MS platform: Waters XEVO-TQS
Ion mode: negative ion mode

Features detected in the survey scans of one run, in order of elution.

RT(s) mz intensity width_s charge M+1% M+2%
574 175.221 1.1e6 24 - - -
574 221.060 1.0e6 24 - - -
574 337.444 9.9e5 13 - - -
574 198.845 9.0e5 16 - - -
574 337.060 8.9e5 16 - - -
574 242.762 7.7e5 21 - - -
577 336.740 1.7e6 18 - - -
577 167.154 1.5e6 18 - - -
577 336.868 1.1e6 18 - - -
577 232.583 9.4e5 24 - - -
577 220.676 8.8e5 21 - - -
577 199.037 8.5e5 34 - - -
580 166.514 9.6e5 16 - - -
580 140.585 9.1e5 50 - - -
580 157.039 7.2e5 13 - - -
580 196.732 4.4e5 18 - - -
582 172.916 3.7e6 16 - - -
582 173.044 3.5e6 11 - - -
582 95.128 3.3e6 29 - - -
582 232.967 1.2e6 8 - - -
582 234.952 6.3e5 16 - - -
582 197.244 5.7e5 16 - - -
585 172.852 2.9e6 29 - - -
585 116.704 2.5e6 13 - - -
585 336.676 1.1e6 26 - - -
585 194.427 9.2e5 53 - - -
585 143.978 7.8e5 13 - - -
585 106.013 7.4e5 21 - - -
585 273.939 7.3e5 18 - - -
585 234.632 5.7e5 18 - - -
588 173.172 2.3e6 18 - - -
588 116.576 1.3e6 42 - - -
588 119.009 1.1e6 26 - - -
588 174.517 8.8e5 69 - - -
588 336.932 8.4e5 21 - - -
588 208.832 7.2e5 32 - - -
590 336.484 1.0e6 18 - - -
590 175.157 9.6e5 13 - - -
590 208.640 9.2e5 13 - - -
590 217.283 7.4e5 26 - - -
